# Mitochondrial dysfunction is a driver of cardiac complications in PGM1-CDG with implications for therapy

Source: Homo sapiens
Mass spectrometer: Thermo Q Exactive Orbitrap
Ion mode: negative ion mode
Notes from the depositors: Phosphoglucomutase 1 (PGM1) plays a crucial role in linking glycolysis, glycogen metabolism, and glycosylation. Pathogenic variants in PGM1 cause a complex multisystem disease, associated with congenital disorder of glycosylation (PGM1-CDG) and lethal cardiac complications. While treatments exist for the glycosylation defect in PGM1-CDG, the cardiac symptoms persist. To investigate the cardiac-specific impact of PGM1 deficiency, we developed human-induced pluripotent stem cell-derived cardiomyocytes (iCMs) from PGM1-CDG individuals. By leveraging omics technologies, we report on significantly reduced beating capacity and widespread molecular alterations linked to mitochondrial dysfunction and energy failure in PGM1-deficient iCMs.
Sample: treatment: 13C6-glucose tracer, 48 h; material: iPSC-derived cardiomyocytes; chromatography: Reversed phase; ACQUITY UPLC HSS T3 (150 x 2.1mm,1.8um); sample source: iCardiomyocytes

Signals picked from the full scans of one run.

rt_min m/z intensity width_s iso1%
29.26 258.207 6.3e5 12 -
29.27 130.944 1.6e7 8 -
29.27 100.934 6.6e6 105 -
29.27 312.172 4.0e6 4 -
29.27 424.343 8.5e5 18 -
29.28 353.200 1.7e6 10 17
29.30 252.160 2.2e6 12 15
29.31 427.282 4.2e6 14 23
29.31 385.307 2.9e6 12 22
29.31 447.323 1.9e6 12 26
29.31 325.285 1.6e6 11 18
29.31 368.263 5.9e5 15 -
29.32 116.929 5.8e6 100 -
29.35 412.270 2.1e6 12 26
29.35 380.328 1.1e6 14 24
29.36 320.307 2.1e6 12 21
29.36 293.187 6.3e5 12 -
29.36 393.312 5.8e5 18 -
29.36 309.254 5.5e5 12 -
29.37 365.280 6.4e6 15 22
29.37 415.318 1.3e6 15 23
29.37 347.270 1.0e6 12 25
29.38 368.244 1.0e6 12 22
29.39 371.291 1.2e7 10 22
29.39 397.226 8.0e5 9 -
29.39 180.176 5.3e5 9 -
29.40 334.238 2.7e6 10 20
29.41 386.291 4.1e6 10 22
29.41 464.302 6.5e5 14 -
29.41 285.226 5.1e5 19 -
29.42 363.264 7.5e5 15 -
29.42 441.334 7.4e5 14 26
29.42 404.281 4.6e5 42 -
29.43 414.334 6.7e5 16 -
29.43 385.343 5.3e5 18 -
29.43 354.312 5.0e5 13 -
29.46 369.275 4.3e6 13 20
29.46 184.134 5.0e5 16 -
29.48 578.491 5.0e5 39 -
29.49 357.275 5.5e6 11 20
29.49 313.238 8.3e5 11 -
29.49 223.170 7.2e5 11 -
29.49 332.244 5.7e5 10 -
29.49 361.270 4.8e5 17 -
29.49 269.223 4.7e5 10 -
29.49 402.276 4.5e5 10 -
29.50 382.259 7.8e5 10 25
29.50 156.139 5.3e5 9 -
29.50 297.254 5.2e5 11 -
29.51 212.071 5.6e5 17 -
29.52 222.315 3.1e6 2 -
29.52 536.408 8.3e5 24 -
29.52 421.226 4.9e5 10 -
29.53 353.280 2.4e6 16 22
29.54 491.350 5.3e5 59 -
29.55 337.285 1.7e6 14 21
29.55 373.270 4.9e5 42 -
29.55 281.106 4.7e5 14 -
29.56 397.307 1.4e6 15 25
29.56 542.455 5.3e5 47 -
29.57 221.308 5.0e6 3 -
29.57 451.354 9.2e5 17 30
29.57 377.317 6.3e5 10 -
29.58 341.127 2.2e6 15 11
29.58 449.302 2.2e6 12 25
29.58 529.303 1.8e6 9 30
29.58 366.265 1.6e6 13 19
29.59 250.145 2.6e6 12 15
29.59 415.354 1.0e6 19 31
29.60 359.254 1.2e6 12 16
29.60 220.302 1.2e6 10 -
29.61 293.179 2.6e6 9 13
29.63 430.365 5.1e6 11 24
29.63 270.207 9.5e5 13 20
29.64 336.218 5.5e5 12 -
29.64 370.343 1.2e6 13 23
29.65 295.202 1.5e6 15 17
29.65 262.181 7.9e5 13 -
29.65 466.366 5.7e5 10 -
29.66 297.243 3.0e6 13 18
29.66 430.329 1.2e6 31 -
29.67 421.307 1.3e6 17 25
29.68 199.170 3.5e6 11 12
29.68 324.254 1.1e6 16 21
29.69 352.249 1.7e6 12 22
29.71 362.254 3.4e6 14 19
29.72 205.160 7.0e6 10 15
29.72 113.022 1.6e6 281 -
29.73 165.041 4.3e6 10 -
29.73 269.187 6.4e5 10 -
29.74 439.318 1.3e6 29 25
29.74 379.296 9.9e5 16 25
29.74 327.180 7.9e5 11 -
29.75 130.944 1.3e7 5 -
29.76 346.249 1.8e6 12 19
29.77 428.313 9.8e5 13 24
29.77 332.223 5.4e5 28 -
29.79 414.286 8.3e5 16 -
29.79 320.259 6.0e5 11 -
29.79 498.355 5.4e5 12 -
29.80 380.280 5.6e6 10 24
29.80 305.212 4.5e5 14 -
29.81 130.944 1.3e7 4 -
29.81 421.380 2.2e6 17 -
29.82 272.223 3.6e6 10 15
29.82 139.077 2.9e6 11 8
29.82 389.257 1.3e6 12 20
29.82 399.287 9.9e5 17 29
29.82 168.176 5.0e5 9 -
29.83 296.223 2.5e6 12 18
29.83 213.197 5.4e5 14 -
29.83 172.966 4.6e5 345 -
29.84 354.264 8.8e5 24 -
29.84 422.339 5.3e5 12 -
29.84 476.386 5.2e5 11 -
29.84 482.361 5.1e5 12 -
29.85 320.199 5.0e5 13 -
29.87 330.228 9.1e5 13 -
29.88 284.223 6.1e6 13 18
29.88 465.334 1.1e6 22 -
29.88 340.249 9.8e5 13 22
29.88 319.227 5.7e5 23 -
29.88 247.170 5.1e5 10 -
29.89 347.270 7.3e5 12 24
29.89 653.302 6.0e5 8 37
29.89 400.307 5.0e6 12 22
29.89 429.334 1.7e6 11 23
29.89 407.292 9.4e5 14 28
29.90 475.355 4.8e5 70 -
29.91 129.056 2.3e6 18 -
29.92 453.334 1.7e6 13 30
29.92 227.213 7.7e5 13 -
29.93 441.297 1.1e6 11 22
29.94 461.152 3.7e6 55 17
29.94 433.308 1.9e6 10 27
29.94 424.343 1.7e6 17 28
29.94 297.254 1.3e6 11 17
29.94 422.383 6.6e5 16 -
29.94 337.205 5.5e5 9 -
29.97 371.291 2.5e6 12 22
29.97 397.307 2.3e6 14 25
29.97 337.286 1.3e6 15 -
29.97 424.307 9.6e5 17 26
29.98 130.944 1.2e7 2 -
29.99 297.243 8.9e5 14 -
29.99 362.269 7.0e5 23 -
30.00 335.270 1.1e6 17 22
30.00 391.332 4.6e5 20 -
30.02 550.460 1.1e6 9 33
30.05 485.360 1.1e6 17 25
30.05 531.318 5.3e5 10 -
30.06 130.944 1.1e7 4 -
30.07 505.302 2.1e6 9 25
30.07 483.345 1.3e6 20 27
30.08 339.199 9.9e6 12 20
30.08 413.338 1.4e6 13 23
30.08 356.235 5.4e5 9 -
30.09 380.280 1.1e7 10 24
30.09 192.139 8.5e5 9 -
30.09 353.317 6.0e5 13 -
30.09 269.187 4.9e5 12 -
30.10 467.350 1.2e6 34 29
30.10 320.259 9.5e5 10 21
30.10 272.231 5.8e5 13 -
30.10 463.149 4.8e5 43 -
30.10 500.371 4.7e5 22 -
30.11 376.270 3.0e6 13 37
30.11 401.131 1.7e6 56 -
30.11 368.280 1.4e6 13 22
30.14 271.228 3.1e6 14 -
30.14 250.343 2.9e6 3 -
30.14 272.223 2.4e6 10 16
30.14 653.302 7.7e5 9 32
30.14 484.376 5.6e5 9 -
30.15 299.234 4.2e6 9 16
30.15 342.264 1.1e6 10 20
30.15 369.275 2.1e6 12 24
30.16 429.297 1.3e6 12 22
30.16 449.339 4.4e5 17 -
30.17 130.944 1.1e7 5 -
30.17 455.328 6.9e5 9 40
30.18 234.186 4.6e5 6 -
30.19 250.343 3.6e6 10 15
30.19 225.186 9.7e5 15 -
30.20 238.343 4.5e6 6 12
30.20 405.287 2.1e6 9 22
30.20 386.291 8.3e5 12 28
30.20 340.285 4.9e5 11 -
30.21 237.337 1.1e6 10 -
30.21 249.337 9.3e5 12 -
30.21 405.312 6.4e5 12 -
30.21 465.407 4.8e5 13 -
30.22 142.124 3.8e6 12 10
30.22 365.281 1.9e6 12 22
30.22 197.155 1.9e6 9 14
30.22 481.329 1.3e6 13 29
30.22 376.262 9.8e5 12 25
30.23 283.239 4.5e6 13 16
30.24 393.312 2.1e6 12 -
30.24 388.285 5.4e5 12 -
